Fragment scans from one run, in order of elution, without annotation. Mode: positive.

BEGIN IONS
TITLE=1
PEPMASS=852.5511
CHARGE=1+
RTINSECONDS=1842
184.0309 41
550.3971 1
551.6122 2
552.5922 2
568.3054 1
577.6175 2
578.5684 3
579.5322 3
592.6355 2
634.5555 1
651.6032 1
652.5813 3
653.5986 100
654.6697 1
667.6122 11
751.5657 2
754.6440 2
765.5677 2
816.6423 1
817.7423 2
833.7136 3
834.6508 26
835.7241 2
END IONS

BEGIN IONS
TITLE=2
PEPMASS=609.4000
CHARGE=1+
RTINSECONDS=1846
141.0544 3
209.1168 1
237.1113 5
281.1376 4
298.3098 100
299.3129 28
337.2001 7
338.2033 2
440.2055 1
441.2086 2
495.2637 2
496.2678 16
497.2708 30
552.3321 2
553.3336 11
590.4767 6
591.4785 4
END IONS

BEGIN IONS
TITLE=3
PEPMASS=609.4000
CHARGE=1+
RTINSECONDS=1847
298.3030 29
299.3030 7
337.1863 2
496.3084 6
497.2877 9
551.4072 4
552.3961 45
553.3387 100
554.0380 4
575.5182 2
576.5208 4
590.5051 6
591.5084 5
END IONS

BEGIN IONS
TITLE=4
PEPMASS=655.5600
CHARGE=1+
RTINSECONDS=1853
145.0362 5
159.0559 5
171.0497 4
185.0962 5
187.1106 5
199.1819 4
201.0937 7
203.1010 9
213.1300 4
215.1334 6
229.2256 4
241.1941 4
267.2040 7
269.1887 4
295.1595 4
297.2241 8
315.2399 7
341.2801 23
342.2455 5
353.3645 4
369.3041 23
371.2790 32
387.3586 4
419.2318 4
517.3312 4
519.4312 4
534.4541 5
535.3909 10
543.2951 5
581.4310 9
598.7470 4
599.3870 35
600.4695 4
637.4095 100
638.3644 14
655.5579 36
END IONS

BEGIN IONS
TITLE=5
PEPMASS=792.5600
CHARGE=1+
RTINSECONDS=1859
183.9741 4
605.5488 13
606.5789 19
607.5281 100
608.2581 5
651.5248 2
774.5366 4
END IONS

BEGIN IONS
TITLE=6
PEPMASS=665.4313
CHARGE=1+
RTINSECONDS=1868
443.2402 5
499.3177 4
553.3168 4
591.3698 12
609.3444 50
609.9973 2
647.3918 100
648.0648 6
END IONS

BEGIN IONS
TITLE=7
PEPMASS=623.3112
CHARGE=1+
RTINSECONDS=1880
249.2124 1
267.1793 28
321.9453 14
356.9646 2
371.0338 1
511.2281 12
567.2858 100
568.0502 5
604.7424 2
605.6155 6
606.2540 48
END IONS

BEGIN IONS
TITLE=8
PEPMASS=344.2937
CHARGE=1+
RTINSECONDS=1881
147.0966 8
162.0838 8
175.2216 6
176.1680 4
185.2193 5
219.1904 4
224.1515 4
227.2688 4
233.2802 6
242.1974 5
252.1736 4
255.2675 4
261.9781 5
264.0110 4
284.1920 4
288.3331 48
289.1546 15
298.2704 60
300.3170 20
302.3141 4
303.1769 4
307.7414 5
308.3633 5
313.1494 5
326.1423 100
327.1737 65
327.9906 7
329.3062 19
330.2951 6
335.4135 8
END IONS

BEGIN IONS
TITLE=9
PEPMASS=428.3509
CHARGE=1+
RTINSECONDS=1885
113.0306 1
123.0260 4
141.0541 4
185.0713 5
233.1088 3
234.1329 2
242.9715 14
244.0911 1
269.1516 1
270.2176 13
284.1877 2
285.1363 2
286.2219 3
288.2386 100
289.1449 2
298.9922 70
309.2383 12
311.2578 12
316.2738 8
318.8709 11
326.3156 1
339.2817 3
340.9805 14
352.6976 2
353.6561 7
355.1977 58
371.0761 3
372.2043 8
373.2034 2
382.4088 2
392.3964 4
400.3533 2
409.3661 5
410.3331 30
411.3244 24
428.3539 17
END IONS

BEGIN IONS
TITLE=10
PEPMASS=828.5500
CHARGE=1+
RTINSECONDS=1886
184.0069 57
184.9089 2
223.8865 1
508.4259 2
544.4054 1
627.5519 5
628.6216 11
629.5621 100
630.4609 2
643.5840 19
687.5479 1
726.5247 1
727.4489 1
728.6071 1
730.6417 1
741.5045 2
792.7098 1
794.6808 1
809.6624 3
810.6103 19
811.5098 2
END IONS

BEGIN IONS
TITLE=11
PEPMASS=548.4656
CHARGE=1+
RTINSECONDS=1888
210.1500 3
211.1420 2
219.1171 12
244.2731 1
270.2383 52
271.2646 1
288.2574 2
305.1649 7
376.3349 4
394.3908 34
461.0269 1
474.4516 2
492.3702 5
505.3506 3
512.3583 1
530.4095 100
531.4701 8
539.8959 1
548.4708 41
END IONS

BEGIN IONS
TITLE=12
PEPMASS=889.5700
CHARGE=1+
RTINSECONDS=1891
282.9729 22
283.9293 11
284.9249 6
287.2465 3
341.2865 3
345.2112 4
505.2072 32
565.2695 2
590.5596 4
604.7101 3
605.5499 4
606.5707 3
607.6365 13
627.5519 12
628.6633 24
629.5481 100
630.2144 4
647.5496 3
689.4989 3
690.6285 5
704.6813 7
759.7698 3
774.5886 2
777.6121 3
791.7333 3
829.5757 2
830.9855 2
833.5846 3
843.5801 5
845.6785 2
853.5873 4
854.6182 4
860.6316 3
871.6149 39
872.5648 12
880.5856 4
END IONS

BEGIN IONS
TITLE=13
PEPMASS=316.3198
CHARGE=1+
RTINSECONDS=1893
83.0901 3
147.1760 3
149.9546 3
165.0452 4
174.0749 4
176.1817 4
188.2382 4
189.1227 5
190.0992 3
204.1922 9
214.1678 4
217.1140 3
219.2782 3
224.2178 3
232.1281 5
242.1848 3
246.1854 6
248.0805 3
254.2077 3
255.2151 7
256.2841 8
257.2348 5
259.2572 3
260.1513 28
261.1397 4
270.3165 100
272.3274 6
274.1777 6
280.3357 10
281.8014 3
288.3136 4
298.2726 85
299.1467 17
300.1351 4
307.3350 5
313.2940 3
END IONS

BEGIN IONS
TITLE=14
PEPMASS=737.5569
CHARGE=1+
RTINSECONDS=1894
184.0142 100
185.0551 15
263.1827 21
283.2933 5
301.2937 3
339.4081 3
378.3284 3
379.3056 3
392.1592 3
455.3056 5
475.3133 17
496.3806 11
497.3599 20
499.4209 3
510.9980 4
519.4101 3
552.4927 10
565.6347 3
578.6525 4
583.5136 3
596.5444 9
601.6734 15
619.5009 3
625.4886 4
635.1172 3
639.5901 17
653.5511 3
667.4288 3
677.5673 6
678.5621 3
681.5565 17
701.4820 5
702.5071 10
707.5027 4
719.4987 59
720.5475 13
END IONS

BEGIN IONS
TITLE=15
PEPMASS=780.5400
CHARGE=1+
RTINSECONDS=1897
184.0239 100
185.0138 19
185.9993 5
222.0552 2
392.2899 3
420.2757 3
438.3787 2
462.3823 2
495.3937 2
496.5145 2
509.4739 8
521.4974 2
537.3906 7
578.4678 3
593.4444 11
595.5761 3
597.5801 2
620.4274 2
621.5281 14
622.5011 15
638.5385 4
639.5363 16
648.5804 2
649.4557 5
650.5568 11
666.5072 5
682.6196 2
721.6170 3
734.5696 5
744.8331 2
745.7116 2
749.8031 2
750.6992 2
762.5556 27
763.5073 5
771.7621 3
END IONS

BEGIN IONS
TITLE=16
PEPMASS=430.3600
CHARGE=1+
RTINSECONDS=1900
171.1297 4
177.1835 3
243.0649 7
244.1132 12
245.0949 10
260.1034 2
271.2422 2
280.0663 2
288.3532 4
289.3271 5
290.2322 3
298.3364 8
299.3176 15
300.1723 44
301.1098 56
304.2501 2
311.2847 89
317.2354 2
318.8276 10
320.9753 17
327.1763 4
328.3312 7
340.9875 7
342.0922 18
343.0767 4
355.9836 57
357.1071 100
360.1997 2
366.3853 5
373.2765 3
374.3314 10
375.2329 4
384.2951 2
412.4839 44
413.2595 31
421.6557 3
END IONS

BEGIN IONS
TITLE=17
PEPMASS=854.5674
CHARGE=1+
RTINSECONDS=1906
183.9783 72
185.0197 2
524.1935 1
537.4231 1
552.4934 1
570.3768 3
580.5851 1
591.3944 6
631.5214 2
636.5054 2
653.6611 1
655.5328 100
669.5737 5
671.5479 2
676.4684 2
713.6099 1
753.5465 2
756.6976 2
767.5207 1
794.6319 2
795.5964 2
818.6647 3
819.6659 1
835.7550 4
836.6103 22
837.5743 3
END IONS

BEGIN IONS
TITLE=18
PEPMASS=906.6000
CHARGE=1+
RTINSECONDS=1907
183.9651 14
283.1285 25
308.1655 8
429.1720 14
529.9463 9
545.4900 7
594.2455 9
605.5538 9
607.4774 13
621.6602 15
622.4861 9
624.4974 8
627.4812 9
628.6723 15
645.5558 9
646.5847 70
662.4227 9
664.6102 13
686.5308 7
693.5261 7
710.7001 9
732.4475 7
739.6910 8
742.6597 8
790.3958 8
819.6622 17
821.6147 35
832.5021 10
846.6237 13
848.4940 13
850.6553 8
860.6355 10
870.7730 26
877.5588 17
888.8083 100
889.7097 17
END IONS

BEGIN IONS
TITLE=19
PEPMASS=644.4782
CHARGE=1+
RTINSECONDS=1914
132.0418 23
173.1030 6
187.1478 6
191.1790 7
267.2919 6
270.2385 7
285.2088 9
303.3429 8
341.3025 28
342.3319 9
343.3216 7
355.4172 8
356.3545 7
359.3485 23
360.2971 10
371.2249 15
427.3953 13
459.3130 6
476.3482 6
481.4141 9
503.5103 10
532.3465 7
533.5262 6
557.3884 11
570.4851 6
582.5788 9
584.4834 6
587.6281 8
588.4064 23
589.4166 20
609.4621 29
614.5308 11
625.5852 10
626.5366 100
627.4748 96
635.8534 8
END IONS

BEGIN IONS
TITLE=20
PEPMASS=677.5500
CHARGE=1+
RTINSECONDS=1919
184.0270 100
185.0016 35
186.0273 15
603.4542 2
617.4204 2
621.4654 8
659.5284 20
660.5591 4
END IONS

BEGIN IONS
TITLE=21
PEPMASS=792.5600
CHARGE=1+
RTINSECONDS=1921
184.0186 4
605.5999 13
606.6205 19
607.5868 100
608.2949 4
651.5585 3
705.4925 1
774.6303 3
END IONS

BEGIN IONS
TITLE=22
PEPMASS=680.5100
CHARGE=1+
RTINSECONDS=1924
184.0122 100
184.9966 32
186.0010 14
262.1915 3
322.2370 1
469.3546 1
470.3859 1
500.5030 3
518.5001 2
568.3928 2
623.3887 1
624.3870 16
662.5552 5
663.4753 2
END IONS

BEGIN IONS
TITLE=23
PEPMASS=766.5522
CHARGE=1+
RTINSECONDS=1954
184.0210 100
185.1100 3
364.3268 6
375.2202 3
377.2414 5
378.3460 1
403.2513 17
406.2404 5
482.4034 1
495.5442 2
521.6566 1
523.5818 1
526.3188 1
581.6671 4
583.4376 3
607.6002 2
625.5461 56
626.5934 2
630.7005 1
635.4855 2
636.5227 3
661.5189 3
662.5099 1
668.5187 5
679.4798 3
703.1364 1
706.5314 4
707.5650 5
710.5571 1
723.4999 1
731.6092 1
748.5579 23
749.5433 10
END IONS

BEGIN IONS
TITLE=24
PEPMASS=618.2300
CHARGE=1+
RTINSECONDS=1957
259.2103 6
265.2184 10
267.1918 4
273.2733 6
277.2272 8
279.1935 8
280.1466 14
281.1080 4
307.1811 4
333.2844 9
335.3518 4
339.3361 12
341.2707 100
342.2658 25
343.2182 5
364.3546 6
470.4237 5
477.4756 8
483.7231 5
527.4821 4
543.4914 9
544.4969 7
557.4168 5
558.4017 17
559.5122 6
561.3824 20
562.3896 77
573.7617 7
574.4698 5
581.6383 4
582.5059 19
583.4984 6
599.4833 50
600.4871 71
601.3244 40
609.1505 6
END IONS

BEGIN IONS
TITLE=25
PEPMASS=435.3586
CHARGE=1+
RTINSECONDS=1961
98.9749 19
119.0090 12
179.1191 2
201.0820 2
211.1276 14
219.1696 2
225.0995 2
229.1792 3
239.2079 4
267.2608 2
285.2464 2
298.2732 6
299.3124 2
305.3423 2
314.2715 14
315.3279 5
320.8560 3
323.0888 61
324.9523 4
337.3038 4
351.2791 2
361.3213 4
365.2889 4
375.2553 3
377.4202 4
379.1568 100
380.2929 3
389.2449 3
391.3193 2
393.3276 4
399.3406 4
407.2852 10
416.2524 2
417.3373 41
418.3055 8
435.3636 22
END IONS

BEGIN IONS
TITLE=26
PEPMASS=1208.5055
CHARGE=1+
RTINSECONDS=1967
461.3891 25
525.4243 53
547.5754 26
601.6381 30
671.4521 25
678.6536 18
690.3326 57
691.6300 23
724.6902 18
757.6130 34
825.7216 39
837.0038 22
841.5807 27
893.5196 60
916.6175 48
949.6591 77
953.4991 23
967.1454 19
980.7222 30
1005.7032 47
1046.8529 66
1106.8821 38
1126.6571 22
1134.8240 50
1143.6813 56
1151.7245 53
1152.8573 35
1161.8975 29
1164.8002 22
1173.6731 60
1174.4200 40
1175.7759 27
1179.8253 19
1190.8375 100
1191.9543 100
1192.9514 26
END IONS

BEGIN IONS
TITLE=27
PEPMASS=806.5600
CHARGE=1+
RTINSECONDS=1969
183.9898 100
185.0011 19
185.9944 5
341.2100 1
480.3481 2
535.4929 2
537.3288 2
605.5764 7
606.5650 10
607.5773 40
619.4706 1
621.4763 9
650.5279 2
652.6085 1
661.5173 2
665.5671 2
719.5875 2
747.5085 2
760.6554 1
788.5347 15
789.6030 1
END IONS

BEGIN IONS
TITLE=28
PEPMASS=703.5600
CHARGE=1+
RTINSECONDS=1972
184.0503 100
185.0318 29
186.1236 10
685.6031 14
END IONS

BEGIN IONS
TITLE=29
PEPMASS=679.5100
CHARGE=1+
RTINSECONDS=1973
184.0547 50
185.0176 12
417.2160 2
473.3387 2
551.3961 1
567.3704 14
607.5039 3
623.4288 100
661.4904 4
END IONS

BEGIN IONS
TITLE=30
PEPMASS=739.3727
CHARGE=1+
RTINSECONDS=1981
184.0301 16
185.0058 2
265.2538 2
303.3209 2
347.3827 1
365.3027 5
401.3165 1
419.2248 1
475.3173 2
603.5888 4
680.4761 11
683.4326 1
720.6533 2
722.3295 100
END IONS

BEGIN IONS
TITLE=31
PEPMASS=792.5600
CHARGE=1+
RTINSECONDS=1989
184.0026 28
605.5537 13
606.5851 19
607.5571 100
608.6400 1
651.5919 3
774.4946 4
END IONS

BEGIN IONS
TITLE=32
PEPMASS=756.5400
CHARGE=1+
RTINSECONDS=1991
184.0253 100
185.0120 26
185.9989 12
255.1881 4
419.3234 1
615.5204 3
697.4667 4
738.4893 5
739.6013 2
END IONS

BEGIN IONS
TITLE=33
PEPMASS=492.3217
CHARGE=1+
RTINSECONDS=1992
210.1778 2
222.2694 1
236.2882 1
254.2501 1
256.2911 1
264.2813 1
270.3067 3
272.2682 1
286.2318 2
380.3270 2
381.1791 1
403.9607 1
418.2647 2
419.2445 3
435.2748 7
436.2651 28
437.2010 11
439.3044 1
445.3116 1
446.3159 3
447.3871 2
455.3476 1
457.3939 1
473.6675 4
474.4335 37
475.3319 100
483.4486 5
END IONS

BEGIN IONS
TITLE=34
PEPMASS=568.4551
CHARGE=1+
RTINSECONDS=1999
281.1079 1
297.1139 8
298.2647 100
299.2650 4
316.3130 3
341.2651 3
358.2234 1
368.3971 2
418.2432 1
511.2325 2
512.2999 12
533.4877 1
550.4769 8
551.4607 4
END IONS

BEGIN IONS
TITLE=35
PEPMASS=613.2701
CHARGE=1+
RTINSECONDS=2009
239.2021 43
327.3300 3
339.9982 17
529.4425 1
557.3405 5
594.3515 2
596.1545 100
596.8127 4
END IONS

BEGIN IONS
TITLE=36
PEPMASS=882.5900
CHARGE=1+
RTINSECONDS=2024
183.9995 100
184.9895 25
186.0238 8
282.9676 5
287.1098 2
552.4382 3
556.5584 2
557.6232 5
558.6629 7
570.4736 2
572.4388 2
577.5396 2
597.8328 2
598.4590 2
599.5452 2
600.5102 4
621.6266 6
622.5869 28
623.5165 4
627.6005 2
655.4821 2
677.5164 2
683.6348 5
697.4442 3
781.3287 2
782.6484 2
784.5289 2
795.5793 10
822.6332 2
824.7405 2
836.6465 5
846.8030 2
859.1108 2
864.6208 25
865.5153 3
876.4141 2
END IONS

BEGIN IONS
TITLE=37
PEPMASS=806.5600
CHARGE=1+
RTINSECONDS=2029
184.0334 100
184.9498 11
186.0359 3
494.4627 1
535.5717 2
605.5952 9
606.5995 14
607.6069 56
619.6468 1
621.6151 9
652.6685 2
665.5739 8
719.5474 3
747.6315 4
763.5397 1
771.2668 1
788.5461 13
789.6469 3
END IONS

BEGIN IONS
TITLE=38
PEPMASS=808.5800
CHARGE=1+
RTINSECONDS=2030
184.0245 78
185.0042 4
185.9622 1
222.0132 2
477.3384 1
482.3625 30
523.4680 1
535.5529 1
537.3581 11
550.4876 1
606.4634 3
609.6144 2
620.4240 2
621.4633 13
622.4939 2
623.5015 5
625.5496 1
648.4892 5
649.4520 26
650.4738 49
651.5918 1
654.6725 3
666.4144 8
667.5263 5
676.6443 2
677.5554 4
678.5027 8
694.4691 2
721.5953 2
749.6005 3
762.6332 6
790.6012 100
791.5556 4
END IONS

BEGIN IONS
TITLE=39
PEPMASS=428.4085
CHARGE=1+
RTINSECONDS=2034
185.0861 55
185.9742 2
244.2112 3
269.1843 3
270.2362 100
271.3188 3
288.2496 2
298.1886 3
299.1603 3
309.3247 3
311.2413 2
316.1940 1
318.8536 3
341.0543 5
354.3019 1
355.2405 4
372.3139 2
373.2184 2
410.3448 7
411.2739 4
END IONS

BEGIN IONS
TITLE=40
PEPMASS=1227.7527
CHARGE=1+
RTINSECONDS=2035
366.1191 5
520.5698 28
538.6088 4
690.1642 5
700.6311 5
728.4120 4
731.4539 6
745.4657 5
752.6116 5
753.5694 9
788.7155 4
844.5984 26
856.7656 5
862.6819 18
874.3665 5
900.7202 19
914.5681 6
930.4927 8
968.6457 10
986.6328 28
990.7749 5
1006.7025 46
1008.6115 10
1024.1151 4
1024.7360 41
1042.5967 20
1065.7087 6
1080.6749 7
1097.7267 6
1098.7273 19
1136.8701 7
1154.7250 25
1164.8682 25
1181.3688 5
1209.7393 100
1210.7664 6
END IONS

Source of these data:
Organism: Homo sapiens
Instrument: LTQ Orbitrap Velos
Preparation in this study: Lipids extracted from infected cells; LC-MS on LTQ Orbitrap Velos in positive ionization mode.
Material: cells
Treatment: icSARS-CoV infection
Time: 12 h post-infection
Strain: 2B4
Method: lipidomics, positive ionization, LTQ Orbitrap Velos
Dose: MOI 5
Title: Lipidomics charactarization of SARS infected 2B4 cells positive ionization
